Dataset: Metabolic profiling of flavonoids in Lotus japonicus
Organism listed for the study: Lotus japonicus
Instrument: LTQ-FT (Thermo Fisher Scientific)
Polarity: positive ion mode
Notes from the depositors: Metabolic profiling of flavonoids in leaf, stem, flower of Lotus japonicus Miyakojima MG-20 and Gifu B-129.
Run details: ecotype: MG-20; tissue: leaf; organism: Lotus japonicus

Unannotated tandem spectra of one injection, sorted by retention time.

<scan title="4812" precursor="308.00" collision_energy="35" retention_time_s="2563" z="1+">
<moz>174.92 176.00 177.04 179.99 201.91 207.83 207.99 209.04 210.14 215.84 222.96 237.79 237.96 243.97 245.05 245.92 265.90 266.86 279.91 280.84 281.09 281.88</moz>
<ab>12 3 6 7 35 7 6 12 3 5 4 3 3 97 29 4 63 9 100 11 12 4</ab>
</scan>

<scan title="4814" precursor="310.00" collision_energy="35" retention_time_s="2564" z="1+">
<moz>174.91 176.89 201.89 202.86 203.90 207.97 208.94 210.00 211.00 239.90 243.92 244.99 245.99 246.91 265.73 266.80 267.83 268.86 281.04 281.92 282.91 292.04</moz>
<ab>5 14 10 5 21 8 10 5 6 3 31 21 60 17 2 6 59 6 10 100 10 2</ab>
</scan>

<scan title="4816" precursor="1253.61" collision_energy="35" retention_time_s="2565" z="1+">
<moz>421.19 439.01 439.20 457.10 584.91 600.90 603.11 618.77 618.97 619.21 764.82 782.88 794.94 812.87 974.87 975.08 1106.98 1120.84 1121.12 1173.21 1209.82 1214.87</moz>
<ab>38 78 75 54 30 44 46 37 58 53 48 90 40 38 58 46 52 100 82 33 33 36</ab>
</scan>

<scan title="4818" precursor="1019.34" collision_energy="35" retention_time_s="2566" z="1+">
<moz>355.24 373.14 408.94 409.23 585.05 694.94 824.88 856.79 857.08 859.67 871.06 871.26 872.19 872.45 882.69 885.37 954.36 960.49 963.40 983.48 998.12 1000.29</moz>
<ab>7 7 29 6 8 100 8 17 8 8 19 19 10 9 7 7 6 7 13 11 8 10</ab>
</scan>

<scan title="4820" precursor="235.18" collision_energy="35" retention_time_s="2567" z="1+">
<moz>85.96 86.95</moz>
<ab>100 6</ab>
</scan>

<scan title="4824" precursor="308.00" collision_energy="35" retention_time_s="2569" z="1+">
<moz>174.86 176.94 180.00 201.90 202.88 207.96 208.94 216.01 222.69 237.88 243.90 244.96 245.90 246.17 260.97 265.83 266.86 279.92 280.97 281.95 286.97 287.27</moz>
<ab>9 9 4 32 3 13 11 2 4 5 100 19 4 3 3 67 9 92 11 2 2 3</ab>
</scan>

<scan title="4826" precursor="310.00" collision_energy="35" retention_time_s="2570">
<moz>174.85 176.91 179.91 201.94 202.92 203.90 208.02 209.01 210.06 211.05 217.86 239.91 244.01 245.03 245.98 246.96 266.93 267.90 268.85 280.89 281.90 282.85</moz>
<ab>5 16 4 12 3 24 7 12 5 3 3 5 31 27 67 19 10 65 7 14 100 15</ab>
</scan>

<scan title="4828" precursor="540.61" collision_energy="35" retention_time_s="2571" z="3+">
<moz>453.46 482.30 491.23 491.72 497.53 497.73 498.19 509.51 509.83 510.63 519.66 522.80 524.55 524.99 525.33 525.80 679.87 736.36 736.71 737.19 737.89 808.09</moz>
<ab>5 3 23 11 4 4 5 12 11 4 4 4 4 3 9 8 6 100 78 31 6 4</ab>
</scan>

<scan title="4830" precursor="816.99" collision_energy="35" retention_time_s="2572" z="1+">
<moz>241.95 243.89 343.82 345.83 347.78 437.90 438.82 439.83 440.82 441.83 442.81 443.92 457.44 531.86 533.90 534.86 535.80 618.74 619.10 621.05 727.76 793.87</moz>
<ab>7 5 11 17 9 39 6 100 13 38 4 5 7 8 14 4 5 3 6 3 3 3</ab>
</scan>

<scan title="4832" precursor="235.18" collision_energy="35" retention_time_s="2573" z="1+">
<moz>85.95 86.96 194.89</moz>
<ab>100 6 2</ab>
</scan>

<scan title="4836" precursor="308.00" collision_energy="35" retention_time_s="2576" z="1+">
<moz>105.89 174.90 176.94 179.92 201.86 202.91 208.00 208.97 216.02 222.94 237.89 243.96 244.99 246.01 261.04 265.83 266.83 279.87 280.77 281.03</moz>
<ab>2 10 8 2 30 5 9 11 3 3 3 100 29 4 4 69 6 97 9 8</ab>
</scan>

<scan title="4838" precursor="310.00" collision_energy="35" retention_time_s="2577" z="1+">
<moz>174.91 176.95 179.89 201.92 202.92 203.90 208.00 208.96 209.97 210.95 224.89 243.96 245.00 245.99 246.91 265.83 266.82 267.90 268.85 280.92 281.90 282.87</moz>
<ab>4 15 3 13 5 21 3 7 7 4 7 37 19 71 16 4 11 69 9 11 100 13</ab>
</scan>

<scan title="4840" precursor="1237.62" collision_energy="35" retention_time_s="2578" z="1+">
<moz>423.06 423.30 440.87 441.18 581.01 581.23 581.45 598.96 599.26 616.72 635.01 762.79 858.60 976.42 1051.46 1065.73 1090.24 1090.59 1090.92 1091.18 1091.55 1191.37</moz>
<ab>61 65 34 52 41 42 41 89 100 47 26 26 27 33 27 38 27 90 96 85 26 40</ab>
</scan>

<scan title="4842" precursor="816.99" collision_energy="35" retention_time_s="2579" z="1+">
<moz>241.93 343.86 345.87 346.90 347.83 437.87 438.91 439.86 440.94 441.88 442.89 443.95 455.53 457.54 457.75 531.73 531.96 533.92 618.89 620.80 736.37 786.27</moz>
<ab>9 10 18 5 6 42 12 100 18 34 5 11 5 7 6 5 5 13 7 5 7 6</ab>
</scan>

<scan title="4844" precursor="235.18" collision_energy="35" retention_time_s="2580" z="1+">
<moz>85.91 86.93</moz>
<ab>100 5</ab>
</scan>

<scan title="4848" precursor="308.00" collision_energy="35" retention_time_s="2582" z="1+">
<moz>166.04 174.89 176.97 179.93 201.95 202.96 207.91 208.96 210.15 215.98 221.14 222.94 237.87 243.99 244.99 246.01 260.94 265.84 266.74 266.95 279.93 280.91</moz>
<ab>2 10 6 7 33 4 9 8 2 3 4 2 4 94 26 2 2 63 5 5 100 11</ab>
</scan>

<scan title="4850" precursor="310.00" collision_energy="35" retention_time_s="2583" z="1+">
<moz>174.91 176.91 201.86 202.91 203.92 207.95 208.95 209.95 210.97 243.90 244.93 245.95 246.96 265.78 266.74 266.91 267.81 268.73 268.94 280.98 281.93 282.92</moz>
<ab>4 13 10 5 24 7 7 5 5 30 18 66 19 4 7 7 66 4 6 11 100 15</ab>
</scan>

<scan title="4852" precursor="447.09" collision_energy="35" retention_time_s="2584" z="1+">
<moz>284.95 286.01</moz>
<ab>100 14</ab>
</scan>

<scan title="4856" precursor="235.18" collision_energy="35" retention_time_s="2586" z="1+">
<moz>85.95 86.95</moz>
<ab>100 6</ab>
</scan>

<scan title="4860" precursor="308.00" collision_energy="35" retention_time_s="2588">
<moz>174.89 176.97 179.97 201.94 202.95 208.01 209.00 215.82 222.92 237.96 239.93 244.00 245.00 246.02 260.92 265.89 266.88 279.92 280.92 281.89</moz>
<ab>13 8 7 37 5 9 14 3 4 5 3 100 29 3 2 62 5 95 13 3</ab>
</scan>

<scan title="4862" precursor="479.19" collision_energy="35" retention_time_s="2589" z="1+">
<moz>245.01 289.00 289.99 393.11 435.14 436.18 437.91 438.86 439.94</moz>
<ab>6 28 2 11 100 24 18 4 3</ab>
</scan>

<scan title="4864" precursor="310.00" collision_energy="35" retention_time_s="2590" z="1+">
<moz>174.96 176.96 179.97 201.90 202.80 203.83 207.95 209.06 210.00 211.00 224.93 239.82 243.99 245.00 245.92 246.92 266.92 267.82 268.81 280.94 281.86 282.91</moz>
<ab>6 14 4 16 3 23 5 10 5 5 3 3 31 18 66 15 8 60 7 14 100 12</ab>
</scan>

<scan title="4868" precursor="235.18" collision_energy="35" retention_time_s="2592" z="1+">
<moz>85.91 86.94</moz>
<ab>100 6</ab>
</scan>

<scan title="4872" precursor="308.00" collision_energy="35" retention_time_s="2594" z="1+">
<moz>174.88 176.93 180.00 201.81 202.92 207.96 208.97 215.80 222.86 237.86 243.95 244.98 246.00 265.83 266.86 279.89 280.90</moz>
<ab>13 8 3 36 4 8 13 3 4 5 95 23 5 61 9 100 11</ab>
</scan>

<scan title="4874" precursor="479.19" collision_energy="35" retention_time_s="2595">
<moz>231.08 244.83 245.09 270.94 289.01 290.00 315.02 316.00 375.09 393.18 394.20 435.14 436.15 437.87 438.86 455.21 455.49</moz>
<ab>2 2 3 2 22 2 3 5 3 10 2 100 21 47 11 4 4</ab>
</scan>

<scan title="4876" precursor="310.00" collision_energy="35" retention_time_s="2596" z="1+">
<moz>174.87 176.91 201.85 202.84 203.89 207.91 208.91 209.95 210.99 239.91 243.97 244.98 245.91 246.87 266.73 266.97 267.82 268.78 280.65 280.91 281.98 282.92</moz>
<ab>5 20 12 4 19 6 8 8 5 4 25 17 62 15 5 5 59 10 4 11 100 10</ab>
</scan>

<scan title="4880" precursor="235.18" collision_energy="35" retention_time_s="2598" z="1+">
<moz>86.00 86.98</moz>
<ab>100 6</ab>
</scan>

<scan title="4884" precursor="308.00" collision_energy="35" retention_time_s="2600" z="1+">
<moz>174.90 176.97 179.92 201.90 202.88 203.08 207.95 208.84 209.03 215.73 215.97 222.85 237.77 243.99 245.00 246.04 265.91 266.89 279.94 281.00 281.97</moz>
<ab>10 7 3 36 2 3 7 9 13 2 4 4 3 100 34 7 71 7 96 15 4</ab>
</scan>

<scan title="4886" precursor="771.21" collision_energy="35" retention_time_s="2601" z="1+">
<moz>287.05 328.85 329.10 338.92 339.09 396.82 397.13 414.95 433.05 475.18 594.95 624.90 626.05 667.02 706.21 717.87 725.04 734.95 752.08 752.63 752.95 753.19</moz>
<ab>5 3 2 6 6 2 4 2 6 3 3 100 3 2 2 2 2 5 2 2 5 4</ab>
</scan>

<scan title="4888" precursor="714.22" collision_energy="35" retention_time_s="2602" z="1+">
<moz>273.04 296.97 297.91 314.99 339.01 362.98 381.04 382.12 418.09 425.03 436.96 455.01 467.00 472.81 484.95 485.87 486.12 490.71 491.04 502.89 520.80 642.99</moz>
<ab>43 65 13 28 46 16 44 17 13 15 13 35 27 14 100 28 26 21 19 47 42 23</ab>
</scan>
